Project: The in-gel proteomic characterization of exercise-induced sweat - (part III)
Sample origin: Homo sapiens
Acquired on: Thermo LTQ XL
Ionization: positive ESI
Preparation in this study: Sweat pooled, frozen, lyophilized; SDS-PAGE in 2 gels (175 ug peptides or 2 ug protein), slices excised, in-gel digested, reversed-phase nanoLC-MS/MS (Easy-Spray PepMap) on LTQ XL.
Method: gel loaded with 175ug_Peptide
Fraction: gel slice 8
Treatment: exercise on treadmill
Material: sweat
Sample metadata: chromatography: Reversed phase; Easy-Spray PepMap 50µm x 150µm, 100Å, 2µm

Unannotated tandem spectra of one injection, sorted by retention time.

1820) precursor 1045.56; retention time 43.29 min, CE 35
ion 741.58: 94, ion 758.48: 177
ion 983.47: 102, ion 999.01: 144
ion 1001.61: 223, ion 1015.15: 127
ion 1015.80: 448, ion 1026.91: 378
ion 1027.61: 1000, ion 1028.62: 493

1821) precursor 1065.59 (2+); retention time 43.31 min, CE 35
ion 758.59: 265, ion 836.72: 728
ion 845.61: 247, ion 932.47: 630
ion 951.22: 1000, ion 1045.65: 809
ion 1046.79: 658, ion 1047.74: 458
ion 1197.76: 351, ion 1201.60: 442

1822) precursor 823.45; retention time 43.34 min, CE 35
ion 729.83: 216, ion 777.55: 213
ion 779.16: 303, ion 787.06: 533
ion 795.52: 625, ion 802.92: 354
ion 804.33: 382, ion 805.03: 808
ion 805.64: 1000, ion 806.51: 226

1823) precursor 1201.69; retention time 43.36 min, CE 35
ion 826.61: 152, ion 940.76: 123
ion 1045.69: 138, ion 1141.65: 271
ion 1157.68: 188, ion 1165.32: 141
ion 1171.76: 214, ion 1182.75: 176
ion 1183.77: 1000, ion 1184.71: 203

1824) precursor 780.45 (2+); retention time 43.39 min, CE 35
ion 514.34: 236, ion 601.39: 264
ion 658.22: 249, ion 666.24: 217
ion 743.62: 219, ion 758.45: 306
ion 761.79: 1000, ion 762.60: 542
ion 932.49: 382, ion 1045.63: 289

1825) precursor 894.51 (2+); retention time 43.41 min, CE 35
ion 757.90: 259, ion 779.98: 224
ion 780.84: 203, ion 836.91: 478
ion 857.55: 453, ion 875.62: 743
ion 876.53: 1000, ion 932.55: 239
ion 1045.72: 339, ion 1201.84: 222

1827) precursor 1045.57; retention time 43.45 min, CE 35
ion 758.50: 131, ion 981.85: 104
ion 1001.65: 236, ion 1008.81: 104
ion 1015.62: 188, ion 1022.78: 92
ion 1024.69: 139, ion 1026.50: 240
ion 1027.51: 1000, ion 1028.59: 352

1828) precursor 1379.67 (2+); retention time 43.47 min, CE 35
ion 993.75: 222, ion 1106.60: 507
ion 1332.60: 316, ion 1338.74: 244
ion 1339.38: 255, ion 1359.74: 1000
ion 1360.68: 473, ion 1361.43: 481
ion 1804.20: 381, ion 1877.56: 379

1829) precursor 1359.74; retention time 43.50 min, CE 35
ion 1206.06: 200, ion 1299.79: 312
ion 1302.61: 163, ion 1324.25: 164
ion 1327.77: 175, ion 1336.47: 257
ion 1337.31: 304, ion 1340.79: 384
ion 1341.71: 1000, ion 1342.62: 365

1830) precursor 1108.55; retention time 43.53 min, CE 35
ion 644.25: 408, ion 645.35: 288
ion 823.47: 237, ion 829.90: 279
ion 882.40: 229, ion 994.55: 240
ion 1080.92: 323, ion 1090.65: 416
ion 1091.55: 1000, ion 1092.70: 347

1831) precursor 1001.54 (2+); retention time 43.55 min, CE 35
ion 700.36: 810, ion 829.78: 365
ion 932.64: 715, ion 944.30: 1000
ion 957.00: 288, ion 982.68: 496
ion 983.37: 335, ion 1045.52: 298
ion 1187.65: 313, ion 1300.81: 229

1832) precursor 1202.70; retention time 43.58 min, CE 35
ion 1045.58: 257, ion 1046.84: 268
ion 1141.77: 733, ion 1142.87: 376
ion 1157.55: 357, ion 1165.56: 239
ion 1171.81: 365, ion 1183.79: 728
ion 1184.69: 1000, ion 1185.96: 387

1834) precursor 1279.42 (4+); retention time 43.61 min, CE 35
ion 827.54: 1000, ion 1051.52: 830
ion 1176.40: 522, ion 1195.16: 495
ion 1195.84: 517, ion 1352.71: 638
ion 1428.43: 741, ion 1431.08: 458
ion 1532.29: 612, ion 1576.87: 785

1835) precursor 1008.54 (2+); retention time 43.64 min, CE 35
ion 758.61: 456, ion 836.63: 696
ion 932.44: 970, ion 951.41: 1000
ion 971.59: 840, ion 989.89: 671
ion 990.81: 654, ion 1045.54: 828
ion 1201.70: 495, ion 1202.64: 498

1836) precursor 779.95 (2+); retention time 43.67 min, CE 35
ion 658.13: 158, ion 665.30: 149
ion 666.30: 220, ion 743.13: 138
ion 743.92: 213, ion 759.61: 140
ion 761.33: 1000, ion 762.34: 436
ion 932.45: 177, ion 1045.75: 231

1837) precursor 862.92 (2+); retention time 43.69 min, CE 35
ion 715.54: 203, ion 748.08: 257
ion 749.05: 295, ion 797.58: 223
ion 803.60: 234, ion 808.24: 254
ion 826.80: 295, ion 841.94: 196
ion 844.07: 705, ion 844.94: 1000

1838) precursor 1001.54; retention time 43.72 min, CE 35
ion 700.37: 1000, ion 829.62: 443
ion 864.81: 304, ion 886.79: 455
ion 932.53: 530, ion 944.45: 582
ion 982.47: 559, ion 983.26: 796
ion 983.98: 366, ion 984.76: 271

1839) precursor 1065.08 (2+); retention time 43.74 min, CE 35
ion 714.67: 172, ion 836.82: 232
ion 932.56: 601, ion 951.18: 411
ion 951.85: 181, ion 1045.75: 1000
ion 1046.75: 792, ion 1047.66: 453
ion 1201.75: 236, ion 1559.78: 259

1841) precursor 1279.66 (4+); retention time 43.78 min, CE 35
ion 827.46: 618, ion 1051.68: 640
ion 1163.59: 385, ion 1195.32: 525
ion 1333.62: 376, ion 1352.90: 1000
ion 1428.56: 592, ion 1430.80: 452
ion 1576.21: 494, ion 1577.13: 404

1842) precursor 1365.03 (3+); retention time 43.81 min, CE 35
ion 1065.04: 597, ion 1346.41: 1000
ion 1347.47: 735, ion 1439.73: 422
ion 1460.25: 487, ion 1516.72: 404
ion 1517.55: 412, ion 1630.99: 599
ion 1761.74: 475, ion 1964.71: 549

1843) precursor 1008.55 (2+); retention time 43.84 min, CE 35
ion 758.35: 285, ion 836.95: 1000
ion 932.47: 500, ion 951.25: 875
ion 971.51: 379, ion 991.02: 342
ion 1045.53: 458, ion 1046.60: 314
ion 1084.66: 310, ion 1201.75: 461

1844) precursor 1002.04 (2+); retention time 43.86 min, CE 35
ion 700.38: 867, ion 701.21: 369
ion 829.94: 878, ion 932.35: 573
ion 944.07: 353, ion 944.67: 356
ion 983.43: 1000, ion 984.61: 568
ion 1045.54: 724, ion 1187.74: 481

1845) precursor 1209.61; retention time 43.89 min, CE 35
ion 1096.70: 83, ion 1146.95: 65
ion 1154.95: 73, ion 1165.67: 420
ion 1173.04: 70, ion 1173.95: 79
ion 1174.69: 164, ion 1181.51: 125
ion 1191.52: 1000, ion 1192.60: 482

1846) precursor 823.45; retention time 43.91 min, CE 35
ion 686.89: 178, ion 708.93: 164
ion 728.90: 137, ion 779.26: 235
ion 786.82: 150, ion 787.65: 168
ion 795.52: 301, ion 802.87: 181
ion 804.76: 777, ion 805.48: 1000

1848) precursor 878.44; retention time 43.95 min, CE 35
ion 763.78: 225, ion 764.86: 127
ion 765.50: 402, ion 833.58: 209
ion 841.82: 152, ion 849.78: 148
ion 850.48: 548, ion 859.77: 525
ion 860.62: 948, ion 861.61: 1000

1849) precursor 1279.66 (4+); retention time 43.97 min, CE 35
ion 827.41: 682, ion 1042.58: 345
ion 1176.62: 339, ion 1196.01: 373
ion 1261.83: 466, ion 1334.23: 312
ion 1352.57: 597, ion 1428.72: 1000
ion 1461.90: 423, ion 1576.87: 812

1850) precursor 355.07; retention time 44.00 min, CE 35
ion 266.97: 1000, ion 284.82: 137
ion 291.07: 51, ion 308.92: 33
ion 311.07: 38, ion 327.09: 49
ion 335.03: 44, ion 336.36: 81
ion 337.16: 369, ion 339.04: 45

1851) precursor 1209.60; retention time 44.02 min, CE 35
ion 1095.93: 98, ion 1108.56: 136
ion 1147.87: 163, ion 1165.67: 705
ion 1173.63: 97, ion 1174.69: 202
ion 1181.73: 188, ion 1190.93: 411
ion 1191.79: 1000, ion 1192.79: 342

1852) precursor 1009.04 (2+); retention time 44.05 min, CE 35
ion 758.53: 371, ion 836.87: 807
ion 932.51: 537, ion 951.24: 889
ion 971.58: 625, ion 972.55: 332
ion 990.71: 1000, ion 991.69: 540
ion 1045.67: 615, ion 1201.73: 633

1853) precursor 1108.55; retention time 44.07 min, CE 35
ion 627.25: 282, ion 644.32: 471
ion 994.22: 245, ion 1045.94: 270
ion 1064.71: 255, ion 1073.49: 265
ion 1088.31: 237, ion 1089.72: 947
ion 1090.68: 1000, ion 1091.59: 519

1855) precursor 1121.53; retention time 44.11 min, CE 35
ion 425.40: 140, ion 679.22: 91
ion 1056.56: 147, ion 1073.44: 104
ion 1085.58: 91, ion 1086.62: 135
ion 1091.63: 143, ion 1102.94: 283
ion 1103.65: 1000, ion 1104.62: 484

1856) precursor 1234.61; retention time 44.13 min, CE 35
ion 425.29: 149, ion 663.34: 102
ion 792.30: 75, ion 1190.49: 107
ion 1198.63: 114, ion 1199.56: 76
ion 1202.78: 82, ion 1204.66: 99
ion 1216.54: 1000, ion 1217.61: 416

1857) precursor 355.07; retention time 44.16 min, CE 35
ion 267.07: 1000, ion 284.33: 24
ion 285.02: 137, ion 291.05: 51
ion 309.09: 33, ion 327.03: 44
ion 336.39: 99, ion 337.03: 299
ion 337.97: 35, ion 339.11: 27

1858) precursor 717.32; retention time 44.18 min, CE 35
ion 425.24: 360, ion 603.01: 247
ion 622.83: 136, ion 657.83: 144
ion 672.14: 134, ion 680.99: 345
ion 697.32: 160, ion 698.81: 1000
ion 699.50: 429, ion 700.36: 326

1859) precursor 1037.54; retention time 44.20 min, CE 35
ion 571.46: 263, ion 664.40: 269
ion 711.57: 260, ion 810.42: 270
ion 873.50: 260, ion 874.35: 269
ion 891.54: 365, ion 1018.61: 475
ion 1019.44: 996, ion 1020.56: 1000

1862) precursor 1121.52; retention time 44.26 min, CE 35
ion 830.63: 80, ion 1077.61: 64
ion 1085.48: 127, ion 1086.53: 105
ion 1091.50: 92, ion 1092.61: 68
ion 1093.62: 69, ion 1102.54: 208
ion 1103.48: 1000, ion 1104.52: 369

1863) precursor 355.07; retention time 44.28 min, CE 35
ion 266.93: 1000, ion 285.01: 134
ion 290.97: 66, ion 311.04: 52
ion 326.36: 36, ion 334.94: 30
ion 336.88: 387, ion 338.04: 32
ion 339.13: 50, ion 354.86: 31

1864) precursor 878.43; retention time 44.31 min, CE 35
ion 763.74: 343, ion 764.98: 324
ion 765.61: 376, ion 779.47: 157
ion 841.85: 210, ion 843.57: 198
ion 850.33: 465, ion 859.60: 744
ion 860.43: 989, ion 861.36: 1000

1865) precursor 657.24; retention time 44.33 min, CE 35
ion 204.04: 255, ion 274.13: 173
ion 291.86: 142, ion 366.08: 626
ion 562.96: 153, ion 597.60: 157
ion 620.72: 227, ion 636.92: 144
ion 638.37: 434, ion 639.13: 1000

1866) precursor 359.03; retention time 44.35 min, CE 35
ion 212.21: 69, ion 245.17: 47
ion 269.97: 60, ion 315.10: 112
ion 331.22: 102, ion 338.89: 70
ion 340.30: 185, ion 341.05: 1000
ion 342.11: 120, ion 359.27: 50

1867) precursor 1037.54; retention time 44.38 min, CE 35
ion 571.44: 169, ion 699.55: 137
ion 874.44: 124, ion 891.34: 143
ion 900.92: 122, ion 1001.43: 194
ion 1016.86: 213, ion 1018.26: 166
ion 1019.41: 1000, ion 1020.49: 511

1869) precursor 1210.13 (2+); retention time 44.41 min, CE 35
ion 515.09: 255, ion 1078.65: 322
ion 1126.27: 407, ion 1135.46: 917
ion 1144.38: 365, ion 1166.62: 252
ion 1191.85: 798, ion 1192.83: 1000
ion 1817.78: 276, ion 1904.87: 476

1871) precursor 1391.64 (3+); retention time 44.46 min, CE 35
ion 1309.08: 476, ion 1332.77: 503
ion 1346.11: 755, ion 1359.74: 1000
ion 1360.51: 566, ion 1370.41: 786
ion 1372.55: 665, ion 1373.74: 653
ion 1531.11: 783, ion 1813.57: 668

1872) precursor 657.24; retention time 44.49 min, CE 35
ion 203.98: 156, ion 366.19: 290
ion 542.87: 150, ion 597.59: 157
ion 610.91: 155, ion 613.02: 163
ion 620.91: 160, ion 637.08: 162
ion 638.30: 171, ion 639.03: 1000

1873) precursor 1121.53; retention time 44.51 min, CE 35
ion 425.19: 84, ion 1004.86: 85
ion 1007.64: 142, ion 1074.72: 135
ion 1085.99: 93, ion 1091.53: 70
ion 1101.09: 67, ion 1102.58: 386
ion 1103.59: 1000, ion 1104.63: 344

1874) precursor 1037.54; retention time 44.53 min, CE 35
ion 664.52: 173, ion 681.94: 121
ion 699.33: 144, ion 810.40: 320
ion 891.52: 172, ion 922.69: 168
ion 1002.41: 126, ion 1018.45: 267
ion 1019.34: 1000, ion 1020.39: 500

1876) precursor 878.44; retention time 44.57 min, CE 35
ion 551.19: 142, ion 763.50: 199
ion 764.42: 174, ion 765.40: 576
ion 833.52: 169, ion 849.87: 281
ion 850.48: 517, ion 859.60: 292
ion 860.40: 1000, ion 861.43: 807

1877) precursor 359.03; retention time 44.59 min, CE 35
ion 212.14: 130, ion 314.92: 110
ion 318.02: 55, ion 323.14: 58
ion 331.07: 67, ion 339.08: 115
ion 340.44: 367, ion 341.06: 1000
ion 342.12: 164, ion 358.92: 127

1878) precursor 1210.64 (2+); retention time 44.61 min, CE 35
ion 1135.29: 427, ion 1143.99: 143
ion 1165.70: 240, ion 1166.69: 217
ion 1174.26: 208, ion 1191.52: 560
ion 1192.58: 1000, ion 1193.51: 344
ion 1818.01: 149, ion 1905.70: 216

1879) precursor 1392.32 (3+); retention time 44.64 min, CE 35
ion 1271.51: 268, ion 1294.18: 377
ion 1350.67: 281, ion 1365.42: 302
ion 1374.01: 1000, ion 1448.02: 249
ion 1481.56: 214, ion 1506.30: 238
ion 1791.81: 260, ion 1945.49: 261

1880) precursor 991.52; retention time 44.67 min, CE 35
ion 860.44: 205, ion 876.62: 223
ion 878.62: 965, ion 892.53: 258
ion 946.66: 222, ion 956.33: 276
ion 963.44: 712, ion 972.94: 507
ion 973.64: 1000, ion 974.56: 859

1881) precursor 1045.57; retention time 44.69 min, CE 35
ion 981.68: 124, ion 998.11: 102
ion 1000.30: 123, ion 1001.75: 145
ion 1009.83: 136, ion 1015.84: 226
ion 1016.76: 98, ion 1027.62: 1000
ion 1028.56: 694, ion 1029.57: 203

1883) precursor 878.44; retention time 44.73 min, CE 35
ion 551.33: 144, ion 761.31: 132
ion 764.70: 127, ion 765.54: 473
ion 779.43: 137, ion 833.43: 200
ion 850.51: 535, ion 859.67: 216
ion 860.42: 799, ion 861.40: 1000

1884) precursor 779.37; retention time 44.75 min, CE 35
ion 480.15: 213, ion 534.40: 148
ion 551.28: 345, ion 664.48: 426
ion 666.46: 412, ion 734.46: 159
ion 744.33: 202, ion 751.45: 392
ion 761.29: 922, ion 762.46: 1000

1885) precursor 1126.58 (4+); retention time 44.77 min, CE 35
ion 1108.34: 1000, ion 1109.66: 781
ion 1171.98: 760, ion 1209.78: 616
ion 1243.39: 659, ion 1275.35: 591
ion 1281.49: 783, ion 1296.92: 996
ion 1334.79: 568, ion 1415.93: 651

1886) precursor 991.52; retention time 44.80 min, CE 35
ion 860.51: 190, ion 877.42: 229
ion 878.51: 679, ion 892.49: 200
ion 946.35: 235, ion 956.42: 159
ion 963.54: 540, ion 972.67: 323
ion 973.53: 1000, ion 974.48: 857

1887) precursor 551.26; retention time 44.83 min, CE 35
ion 252.21: 171, ion 437.12: 127
ion 456.99: 165, ion 506.21: 145
ion 515.14: 211, ion 523.45: 192
ion 530.88: 127, ion 532.47: 256
ion 533.12: 986, ion 534.14: 1000

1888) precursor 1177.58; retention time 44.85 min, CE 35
ion 878.70: 193, ion 1064.52: 270
ion 1142.82: 293, ion 1149.60: 250
ion 1153.47: 153, ion 1156.15: 158
ion 1156.99: 181, ion 1158.79: 442
ion 1159.66: 1000, ion 1160.59: 495

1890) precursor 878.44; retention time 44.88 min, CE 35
ion 664.43: 93, ion 761.36: 127
ion 763.46: 125, ion 765.32: 490
ion 833.58: 127, ion 843.49: 178
ion 850.41: 606, ion 859.80: 271
ion 860.54: 808, ion 861.49: 1000

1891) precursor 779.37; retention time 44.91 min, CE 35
ion 480.28: 283, ion 551.30: 342
ion 664.51: 554, ion 666.40: 398
ion 734.42: 244, ion 744.37: 257
ion 751.37: 405, ion 760.60: 423
ion 761.37: 793, ion 762.40: 1000

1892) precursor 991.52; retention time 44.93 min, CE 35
ion 861.55: 171, ion 877.00: 217
ion 878.36: 1000, ion 892.61: 196
ion 946.64: 228, ion 956.54: 203
ion 963.46: 496, ion 973.06: 751
ion 973.75: 867, ion 974.69: 789

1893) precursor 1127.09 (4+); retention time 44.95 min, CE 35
ion 1006.44: 437, ion 1105.11: 462
ion 1108.78: 675, ion 1109.52: 854
ion 1110.46: 549, ion 1198.76: 457
ion 1209.61: 473, ion 1281.36: 1000
ion 1334.45: 867, ion 1415.82: 476

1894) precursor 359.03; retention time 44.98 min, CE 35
ion 212.17: 165, ion 244.99: 61
ion 314.28: 53, ion 315.09: 91
ion 327.11: 50, ion 331.25: 60
ion 338.89: 91, ion 340.12: 167
ion 341.00: 1000, ion 342.20: 184

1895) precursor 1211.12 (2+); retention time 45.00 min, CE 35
ion 1127.27: 251, ion 1135.78: 284
ion 1136.70: 161, ion 1144.35: 298
ion 1166.66: 394, ion 1178.41: 955
ion 1184.80: 150, ion 1192.48: 1000
ion 1193.54: 532, ion 1905.01: 229

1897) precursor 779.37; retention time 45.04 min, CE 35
ion 480.30: 242, ion 551.26: 375
ion 647.26: 158, ion 664.47: 461
ion 666.29: 494, ion 734.43: 167
ion 744.38: 211, ion 751.46: 343
ion 761.30: 789, ion 762.37: 1000

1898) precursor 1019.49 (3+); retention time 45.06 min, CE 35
ion 621.32: 682, ion 807.38: 604
ion 908.43: 574, ion 1125.75: 661
ion 1218.77: 772, ion 1289.92: 901
ion 1298.51: 707, ion 1299.14: 969
ion 1327.46: 1000, ion 1456.01: 614

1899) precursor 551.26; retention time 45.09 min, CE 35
ion 252.07: 233, ion 347.23: 88
ion 363.29: 59, ion 437.43: 117
ion 438.24: 104, ion 506.37: 138
ion 516.23: 134, ion 523.28: 291
ion 533.21: 624, ion 534.29: 1000

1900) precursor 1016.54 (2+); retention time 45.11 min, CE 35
ion 812.87: 81, ion 844.54: 47
ion 845.26: 54, ion 927.32: 102
ion 932.54: 45, ion 959.07: 57
ion 959.70: 58, ion 976.34: 109
ion 984.92: 1000, ion 1201.77: 46

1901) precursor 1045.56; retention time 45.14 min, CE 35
ion 758.45: 184, ion 845.49: 74
ion 997.62: 92, ion 1001.73: 318
ion 1009.41: 113, ion 1010.43: 115
ion 1015.59: 252, ion 1026.83: 161
ion 1027.68: 1000, ion 1028.71: 305

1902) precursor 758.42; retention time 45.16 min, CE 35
ion 480.34: 117, ion 601.61: 124
ion 694.57: 108, ion 698.43: 228
ion 714.48: 341, ion 722.43: 136
ion 723.37: 154, ion 739.88: 385
ion 740.57: 920, ion 741.47: 1000

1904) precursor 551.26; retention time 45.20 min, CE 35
ion 252.13: 217, ion 347.24: 77
ion 437.23: 82, ion 438.18: 132
ion 506.38: 140, ion 516.25: 147
ion 523.36: 252, ion 532.39: 99
ion 533.24: 602, ion 534.32: 1000

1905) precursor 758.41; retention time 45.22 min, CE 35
ion 497.15: 86, ion 566.40: 111
ion 696.27: 102, ion 698.47: 225
ion 714.43: 362, ion 722.32: 202
ion 723.56: 140, ion 739.71: 256
ion 740.49: 1000, ion 741.47: 868

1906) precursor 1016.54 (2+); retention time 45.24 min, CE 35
ion 812.53: 66, ion 844.51: 53
ion 845.40: 43, ion 927.32: 86
ion 932.56: 43, ion 959.27: 133
ion 975.91: 124, ion 984.74: 1000
ion 1045.58: 47, ion 1201.71: 43

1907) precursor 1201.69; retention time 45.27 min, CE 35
ion 826.59: 171, ion 940.51: 157
ion 1045.65: 157, ion 1141.64: 410
ion 1157.67: 268, ion 1165.70: 166
ion 1166.62: 159, ion 1171.63: 374
ion 1183.76: 1000, ion 1184.82: 611

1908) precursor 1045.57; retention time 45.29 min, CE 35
ion 521.16: 80, ion 741.42: 78
ion 758.47: 154, ion 983.55: 92
ion 1000.90: 96, ion 1001.67: 163
ion 1015.63: 259, ion 1026.79: 211
ion 1027.60: 1000, ion 1028.63: 431

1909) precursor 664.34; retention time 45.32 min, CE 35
ion 550.04: 89, ion 551.27: 281
ion 619.44: 167, ion 620.56: 84
ion 628.13: 94, ion 629.41: 183
ion 636.45: 349, ion 645.42: 109
ion 646.34: 1000, ion 647.46: 856

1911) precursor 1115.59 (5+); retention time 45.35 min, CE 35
ion 1056.01: 226, ion 1098.73: 277
ion 1099.51: 834, ion 1100.33: 437
ion 1102.82: 310, ion 1103.43: 1000
ion 1175.44: 303, ion 1229.05: 418
ion 1256.95: 295, ion 1343.95: 261

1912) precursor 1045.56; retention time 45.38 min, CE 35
ion 741.28: 69, ion 758.72: 79
ion 983.25: 63, ion 1001.49: 194
ion 1008.83: 68, ion 1009.55: 102
ion 1010.62: 65, ion 1015.44: 155
ion 1027.47: 1000, ion 1028.60: 289

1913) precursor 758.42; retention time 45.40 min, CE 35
ion 480.04: 143, ion 643.89: 128
ion 697.71: 116, ion 698.67: 294
ion 714.24: 320, ion 721.92: 191
ion 723.44: 138, ion 739.65: 299
ion 740.51: 1000, ion 741.49: 673

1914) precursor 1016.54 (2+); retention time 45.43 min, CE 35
ion 812.81: 86, ion 844.65: 43
ion 845.32: 56, ion 927.44: 73
ion 932.54: 45, ion 959.01: 47
ion 959.77: 88, ion 976.08: 78
ion 984.86: 1000, ion 985.77: 101

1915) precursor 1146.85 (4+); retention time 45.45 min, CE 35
ion 964.60: 101, ion 1122.07: 128
ion 1126.84: 550, ion 1129.61: 113
ion 1130.69: 335, ion 1131.40: 1000
ion 1343.47: 109, ion 1414.16: 96
ion 1445.20: 118, ion 1446.08: 155

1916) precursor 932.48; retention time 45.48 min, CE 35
ion 758.48: 166, ion 817.65: 172
ion 884.47: 187, ion 888.50: 423
ion 896.54: 165, ion 897.63: 170
ion 902.65: 449, ion 913.95: 846
ion 914.72: 1000, ion 915.58: 550

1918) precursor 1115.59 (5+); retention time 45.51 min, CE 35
ion 964.26: 348, ion 1099.21: 528
ion 1099.98: 974, ion 1103.39: 1000
ion 1175.52: 256, ion 1200.35: 258
ion 1213.04: 276, ion 1228.74: 275
ion 1229.42: 297, ion 1257.37: 242

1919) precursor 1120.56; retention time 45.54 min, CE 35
ion 878.51: 333, ion 973.44: 249
ion 991.60: 236, ion 1007.48: 882
ion 1085.50: 286, ion 1092.16: 188
ion 1092.77: 390, ion 1101.99: 442
ion 1102.72: 1000, ion 1103.62: 937

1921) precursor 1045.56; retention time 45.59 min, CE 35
ion 741.44: 86, ion 758.40: 123
ion 1000.99: 86, ion 1001.62: 219
ion 1009.46: 163, ion 1010.63: 96
ion 1015.63: 318, ion 1026.87: 233
ion 1027.63: 1000, ion 1028.66: 374

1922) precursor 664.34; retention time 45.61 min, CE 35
ion 549.64: 79, ion 551.39: 245
ion 618.23: 80, ion 619.36: 245
ion 628.05: 124, ion 629.23: 201
ion 636.46: 500, ion 645.64: 246
ion 646.33: 835, ion 647.44: 1000

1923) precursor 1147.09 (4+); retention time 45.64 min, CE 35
ion 1122.62: 79, ion 1125.96: 83
ion 1126.61: 321, ion 1127.22: 210
ion 1128.89: 98, ion 1129.72: 101
ion 1131.17: 1000, ion 1131.94: 288
ion 1413.58: 95, ion 1446.06: 80

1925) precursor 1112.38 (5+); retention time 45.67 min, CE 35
ion 958.85: 517, ion 1053.51: 641
ion 1171.66: 835, ion 1196.55: 951
ion 1220.70: 544, ion 1224.92: 1000
ion 1225.60: 568, ion 1253.44: 736
ion 1282.06: 731, ion 1437.59: 563

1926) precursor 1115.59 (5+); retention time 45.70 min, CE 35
ion 932.46: 259, ion 959.35: 223
ion 1056.36: 263, ion 1099.45: 920
ion 1100.16: 291, ion 1103.45: 1000
ion 1200.37: 221, ion 1229.27: 290
ion 1285.87: 302, ion 1344.07: 249

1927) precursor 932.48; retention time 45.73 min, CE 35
ion 521.21: 70, ion 741.45: 161
ion 758.38: 198, ion 884.51: 144
ion 888.67: 273, ion 896.68: 82
ion 897.57: 96, ion 902.49: 441
ion 914.48: 1000, ion 915.52: 422

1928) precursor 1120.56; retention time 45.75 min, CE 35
ion 878.38: 194, ion 989.49: 151
ion 991.51: 209, ion 1007.62: 645
ion 1021.48: 188, ion 1075.50: 147
ion 1085.56: 163, ion 1092.60: 562
ion 1102.57: 1000, ion 1103.58: 899

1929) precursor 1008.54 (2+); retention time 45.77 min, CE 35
ion 758.44: 309, ion 836.75: 1000
ion 845.46: 283, ion 932.54: 711
ion 951.03: 701, ion 951.76: 452
ion 971.41: 518, ion 1045.62: 594
ion 1084.54: 304, ion 1201.67: 613

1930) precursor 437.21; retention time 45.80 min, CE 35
ion 156.00: 88, ion 221.05: 129
ion 249.04: 698, ion 251.13: 104
ion 264.11: 68, ion 267.13: 576
ion 324.13: 288, ion 352.15: 109
ion 409.23: 1000, ion 419.19: 867

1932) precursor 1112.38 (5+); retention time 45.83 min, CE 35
ion 959.11: 913, ion 1053.12: 738
ion 1171.87: 560, ion 1196.54: 863
ion 1224.76: 1000, ion 1225.47: 852
ion 1253.62: 566, ion 1282.00: 757
ion 1343.56: 504, ion 1438.09: 774

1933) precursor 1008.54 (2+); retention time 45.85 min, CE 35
ion 758.49: 410, ion 836.67: 1000
ion 932.56: 822, ion 951.12: 971
ion 971.48: 661, ion 990.70: 438
ion 991.75: 533, ion 1045.62: 879
ion 1084.56: 450, ion 1201.76: 676

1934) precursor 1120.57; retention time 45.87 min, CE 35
ion 878.59: 185, ion 989.32: 152
ion 991.58: 171, ion 1006.83: 154
ion 1007.54: 739, ion 1021.61: 154
ion 1075.63: 208, ion 1092.58: 470
ion 1102.62: 1000, ion 1103.58: 829

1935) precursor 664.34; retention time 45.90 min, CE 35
ion 252.18: 58, ion 347.25: 63
ion 551.18: 270, ion 619.41: 143
ion 628.53: 63, ion 629.34: 143
ion 636.34: 373, ion 645.67: 110
ion 646.42: 535, ion 647.36: 1000

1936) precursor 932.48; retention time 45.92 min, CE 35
ion 521.23: 86, ion 741.47: 185
ion 758.55: 164, ion 884.52: 121
ion 888.50: 303, ion 896.34: 137
ion 897.40: 112, ion 902.55: 410
ion 914.45: 1000, ion 915.51: 465

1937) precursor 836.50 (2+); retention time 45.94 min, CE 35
ion 627.38: 682, ion 740.61: 627
ion 758.50: 390, ion 818.12: 371
ion 819.14: 311, ion 932.54: 1000
ion 933.63: 324, ion 1045.59: 885
ion 1046.70: 361, ion 1201.69: 417

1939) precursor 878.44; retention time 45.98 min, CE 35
ion 551.30: 125, ion 761.49: 136
ion 765.45: 492, ion 779.40: 130
ion 833.45: 177, ion 843.50: 148
ion 850.51: 590, ion 859.59: 131
ion 860.46: 831, ion 861.43: 1000

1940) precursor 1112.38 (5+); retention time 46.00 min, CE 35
ion 959.51: 407, ion 1053.41: 479
ion 1171.77: 396, ion 1196.59: 587
ion 1201.78: 384, ion 1225.18: 1000
ion 1253.73: 289, ion 1282.19: 334
ion 1343.57: 292, ion 1438.12: 371

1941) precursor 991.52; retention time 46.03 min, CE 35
ion 860.54: 197, ion 877.68: 204
ion 878.57: 940, ion 892.45: 222
ion 946.52: 243, ion 956.57: 186
ion 963.56: 605, ion 972.68: 309
ion 973.56: 878, ion 974.49: 1000

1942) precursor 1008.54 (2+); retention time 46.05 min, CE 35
ion 758.45: 272, ion 836.84: 1000
ion 932.61: 566, ion 951.14: 629
ion 951.75: 431, ion 971.54: 401
ion 1045.64: 532, ion 1084.59: 264
ion 1201.77: 490, ion 1202.79: 225

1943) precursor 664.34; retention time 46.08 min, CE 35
ion 347.22: 70, ion 365.23: 61
ion 478.31: 57, ion 551.28: 282
ion 618.41: 58, ion 619.37: 167
ion 629.21: 182, ion 636.36: 427
ion 646.32: 767, ion 647.38: 1000

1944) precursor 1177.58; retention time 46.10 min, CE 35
ion 860.38: 250, ion 878.59: 398
ion 1064.59: 396, ion 1078.44: 232
ion 1102.57: 257, ion 1142.58: 202
ion 1149.66: 438, ion 1159.07: 197
ion 1159.70: 904, ion 1160.61: 1000

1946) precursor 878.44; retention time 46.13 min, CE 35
ion 664.43: 115, ion 761.50: 125
ion 765.41: 538, ion 779.39: 140
ion 833.49: 168, ion 843.43: 181
ion 850.41: 687, ion 859.59: 147
ion 860.45: 825, ion 861.45: 1000

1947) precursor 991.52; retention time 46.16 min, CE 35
ion 860.46: 193, ion 877.70: 159
ion 878.58: 889, ion 892.44: 210
ion 946.57: 195, ion 956.48: 157
ion 963.58: 646, ion 972.81: 405
ion 973.62: 823, ion 974.50: 1000

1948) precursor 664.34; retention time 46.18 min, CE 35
ion 347.23: 61, ion 478.39: 59
ion 550.51: 55, ion 551.27: 227
ion 619.39: 160, ion 628.38: 65
ion 629.36: 144, ion 636.25: 445
ion 646.31: 744, ion 647.38: 1000

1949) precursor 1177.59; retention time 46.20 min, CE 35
ion 860.49: 270, ion 878.48: 470
ion 991.73: 256, ion 1064.63: 553
ion 1078.54: 260, ion 1102.65: 302
ion 1149.57: 546, ion 1158.92: 244
ion 1159.63: 1000, ion 1160.60: 911

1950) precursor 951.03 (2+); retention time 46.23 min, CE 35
ion 758.45: 461, ion 836.59: 1000
ion 837.26: 700, ion 845.48: 331
ion 856.54: 664, ion 932.64: 866
ion 933.79: 598, ion 1045.67: 799
ion 1201.74: 601, ion 1202.80: 287

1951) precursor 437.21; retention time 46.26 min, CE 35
ion 220.99: 100, ion 249.07: 584
ion 251.16: 109, ion 267.09: 529
ion 324.30: 220, ion 352.06: 107
ion 391.22: 84, ion 392.23: 81
ion 409.24: 902, ion 419.14: 1000

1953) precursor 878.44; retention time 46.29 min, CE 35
ion 551.29: 154, ion 761.41: 157
ion 764.85: 236, ion 765.49: 482
ion 833.47: 201, ion 843.50: 175
ion 850.56: 592, ion 859.85: 295
ion 860.63: 1000, ion 861.49: 873

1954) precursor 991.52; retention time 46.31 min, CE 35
ion 860.55: 155, ion 877.92: 280
ion 878.58: 816, ion 892.47: 250
ion 946.51: 216, ion 956.56: 162
ion 963.50: 769, ion 972.80: 387
ion 973.64: 937, ion 974.54: 1000

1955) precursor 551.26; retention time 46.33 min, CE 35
ion 252.19: 174, ion 347.19: 84
ion 363.20: 66, ion 437.19: 101
ion 438.21: 95, ion 506.19: 139
ion 516.25: 124, ion 523.31: 280
ion 533.15: 515, ion 534.20: 1000

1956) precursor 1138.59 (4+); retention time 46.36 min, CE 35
ion 953.07: 213, ion 1063.42: 261
ion 1109.61: 296, ion 1119.62: 1000
ion 1120.72: 642, ion 1122.82: 214
ion 1123.78: 261, ion 1343.84: 245
ion 1428.89: 332, ion 1437.95: 517

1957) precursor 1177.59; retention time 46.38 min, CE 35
ion 878.44: 372, ion 1046.60: 140
ion 1063.94: 156, ion 1064.65: 429
ion 1078.47: 149, ion 1102.55: 204
ion 1149.60: 524, ion 1158.85: 390
ion 1159.71: 1000, ion 1160.67: 782

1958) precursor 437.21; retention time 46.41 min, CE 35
ion 156.09: 86, ion 221.03: 138
ion 249.11: 622, ion 251.20: 97
ion 267.11: 491, ion 324.10: 206
ion 352.28: 107, ion 392.30: 87
ion 409.24: 989, ion 419.12: 1000

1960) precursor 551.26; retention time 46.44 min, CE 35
ion 252.10: 234, ion 347.25: 99
ion 437.43: 103, ion 438.23: 117
ion 506.32: 134, ion 516.30: 165
ion 523.24: 350, ion 532.65: 120
ion 533.44: 572, ion 534.30: 1000
